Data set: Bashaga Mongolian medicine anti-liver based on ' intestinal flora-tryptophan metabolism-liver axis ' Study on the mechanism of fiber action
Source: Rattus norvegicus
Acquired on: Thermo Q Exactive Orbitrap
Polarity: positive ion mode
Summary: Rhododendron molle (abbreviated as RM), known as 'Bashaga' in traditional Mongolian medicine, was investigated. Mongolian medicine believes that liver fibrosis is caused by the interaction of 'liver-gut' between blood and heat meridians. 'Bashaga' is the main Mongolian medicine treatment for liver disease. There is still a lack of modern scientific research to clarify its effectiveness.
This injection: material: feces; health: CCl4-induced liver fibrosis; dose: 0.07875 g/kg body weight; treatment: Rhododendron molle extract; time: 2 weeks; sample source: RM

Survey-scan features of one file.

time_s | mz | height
281 | 175.1118 | 3.3e5
281 | 307.1905 | 3.0e5
281 | 491.2817 | 2.8e5
281 | 593.3318 | 2.7e5
281 | 442.2801 | 2.7e5
281 | 375.2157 | 2.7e5
283 | 177.0548 | 1.9e6
283 | 411.3258 | 1.6e6
283 | 505.3154 | 1.1e6
283 | 459.3107 | 8.1e5
283 | 151.1119 | 4.4e5
283 | 455.2782 | 4.4e5
283 | 403.2843 | 3.7e5
283 | 245.1898 | 2.0e5
286 | 298.2741 | 1.4e6
286 | 461.2997 | 1.4e6
286 | 411.3582 | 1.2e6
286 | 253.2162 | 9.1e5
286 | 319.6958 | 8.1e5
286 | 235.2057 | 5.5e5
286 | 151.0756 | 4.5e5
286 | 217.1953 | 3.6e5
286 | 115.0159 | 3.4e5
286 | 199.9756 | 1.6e5
288 | 167.1432 | 2.1e6
288 | 185.1538 | 1.6e6
288 | 149.1327 | 1.5e6
288 | 280.2636 | 1.2e6
288 | 673.2901 | 9.9e5
288 | 355.2948 | 9.8e5
288 | 266.1071 | 7.3e5
288 | 326.1049 | 6.9e5
288 | 371.1058 | 5.4e5
288 | 333.6931 | 4.7e5
288 | 243.1381 | 2.3e5
290 | 469.3314 | 2.2e6
290 | 255.2107 | 1.5e6
290 | 451.3205 | 9.6e5
290 | 227.1642 | 8.5e5
290 | 193.1225 | 7.6e5
290 | 373.3056 | 7.1e5
290 | 358.1683 | 7.1e5
290 | 303.1704 | 6.2e5
290 | 530.3899 | 3.9e5
290 | 136.0217 | 3.6e5
290 | 383.2768 | 3.3e5
290 | 261.2214 | 2.2e5
290 | 213.1486 | 2.0e5
292 | 315.2530 | 7.3e5
292 | 464.3199 | 6.1e5
292 | 349.3213 | 3.9e5
292 | 317.2476 | 2.8e5
292 | 371.2202 | 2.2e5
294 | 442.3013 | 2.2e6
294 | 455.3518 | 2.2e6
294 | 265.1510 | 1.7e6
294 | 473.3624 | 1.5e6
294 | 361.2848 | 1.5e6
294 | 437.3414 | 1.5e6
294 | 480.3145 | 1.4e6
294 | 293.6503 | 7.9e5
294 | 349.2372 | 7.5e5
294 | 323.1832 | 6.6e5
294 | 258.2428 | 5.7e5
294 | 447.2563 | 5.0e5
294 | 401.3376 | 4.1e5
294 | 289.2521 | 3.6e5
294 | 425.2741 | 3.5e5
294 | 491.3733 | 3.5e5
294 | 272.2583 | 3.5e5
294 | 307.2632 | 3.3e5
294 | 315.1956 | 2.1e5
294 | 597.3550 | 1.9e5
294 | 220.1544 | 1.5e5
296 | 337.2525 | 1.8e6
296 | 271.1152 | 1.2e6
296 | 431.2775 | 1.1e6
296 | 343.2633 | 1.0e6
296 | 469.2947 | 7.7e5
296 | 254.2478 | 7.3e5
296 | 264.1319 | 5.4e5
296 | 363.2167 | 3.8e5
296 | 256.1458 | 3.7e5
296 | 551.2660 | 2.9e5
296 | 263.2006 | 1.8e5
296 | 229.1587 | 1.7e5
296 | 296.2301 | 1.7e5
299 | 431.3156 | 2.3e6
299 | 365.2774 | 1.3e6
299 | 275.2006 | 1.2e6
299 | 409.3101 | 9.2e5
299 | 351.2146 | 7.9e5
299 | 465.3310 | 4.8e5
299 | 264.1432 | 4.5e5
299 | 496.3421 | 4.4e5
299 | 335.2365 | 2.9e5
299 | 323.2580 | 2.6e5
299 | 166.9909 | 2.3e5
299 | 635.2875 | 2.3e5
299 | 294.2144 | 2.1e5
299 | 339.2527 | 1.9e5
299 | 139.1118 | 1.6e5
301 | 240.2322 | 2.0e6
301 | 353.2473 | 1.7e6
301 | 383.3270 | 8.2e5
301 | 314.3053 | 6.1e5
301 | 630.3324 | 3.5e5
301 | 171.0345 | 3.2e5
301 | 104.5075 | 3.1e5
301 | 460.3275 | 3.0e5
301 | 461.2883 | 2.1e5
301 | 435.3467 | 1.8e5
301 | 383.2582 | 1.8e5
301 | 306.1905 | 1.8e5
301 | 305.2111 | 1.6e5
301 | 120.0246 | 1.5e5
301 | 367.2103 | 1.5e5
303 | 163.0391 | 6.4e5
303 | 102.5096 | 6.3e5
303 | 211.1329 | 2.1e5
305 | 269.2111 | 1.9e6
305 | 251.2006 | 1.9e6
305 | 378.3115 | 1.9e6
305 | 288.2897 | 1.6e6
305 | 363.2529 | 1.6e6
305 | 309.2038 | 1.6e6
305 | 385.3424 | 1.1e6
305 | 345.2426 | 9.7e5
305 | 287.2217 | 8.7e5
305 | 456.2804 | 7.2e5
305 | 461.2358 | 4.6e5
305 | 427.2461 | 3.5e5
305 | 201.9928 | 3.3e5
305 | 544.3682 | 3.2e5
305 | 162.9845 | 3.2e5
305 | 102.0918 | 3.0e5
305 | 399.2896 | 2.0e5
305 | 513.3193 | 1.8e5
307 | 293.1858 | 1.0e6
307 | 339.2319 | 1.0e6
307 | 422.2440 | 9.5e5
307 | 444.2257 | 8.0e5
307 | 317.6800 | 6.9e5
307 | 271.2056 | 4.7e5
307 | 305.1859 | 4.3e5
307 | 439.2544 | 3.0e5
307 | 111.5221 | 2.9e5
307 | 403.2991 | 2.3e5
307 | 244.2271 | 2.2e5
307 | 133.0649 | 2.0e5
307 | 142.9765 | 2.0e5
307 | 121.9582 | 2.0e5
307 | 343.2270 | 1.8e5
307 | 244.2635 | 1.7e5
307 | 214.2530 | 1.7e5
309 | 405.2635 | 2.0e6
309 | 480.3529 | 4.8e5
309 | 165.0911 | 3.1e5
309 | 251.1641 | 2.2e5
312 | 487.3419 | 2.3e6
312 | 469.3314 | 2.0e6
312 | 499.3396 | 6.9e5
312 | 330.3002 | 6.0e5
312 | 520.2266 | 4.4e5
312 | 445.2562 | 3.0e5
312 | 261.2213 | 2.9e5
312 | 383.2944 | 2.7e5
312 | 359.2583 | 2.3e5
312 | 477.3578 | 2.1e5
312 | 130.9666 | 2.0e5
312 | 341.2476 | 1.9e5
312 | 173.9818 | 1.8e5
312 | 112.9671 | 1.7e5
314 | 421.3100 | 2.2e6
314 | 413.3736 | 2.0e6
314 | 480.3144 | 1.8e6
314 | 318.6878 | 1.5e6
314 | 382.3314 | 5.8e5
314 | 515.3347 | 4.7e5
314 | 505.3523 | 3.8e5
314 | 527.3348 | 2.7e5
314 | 440.3598 | 2.6e5
314 | 259.1691 | 2.2e5
316 | 475.3419 | 2.0e6
316 | 393.3151 | 1.0e6
316 | 405.3117 | 9.7e5
316 | 382.2222 | 3.8e5
316 | 298.1744 | 3.6e5
316 | 600.3202 | 2.8e5
316 | 264.1431 | 2.6e5
318 | 256.2997 | 2.0e6
318 | 313.2372 | 1.6e6
318 | 593.3326 | 5.9e5
318 | 309.2787 | 5.1e5
318 | 190.0499 | 3.8e5
318 | 211.1693 | 2.2e5
318 | 121.0287 | 2.2e5
318 | 112.5200 | 1.7e5
320 | 295.2267 | 2.3e6
320 | 311.6980 | 2.1e6
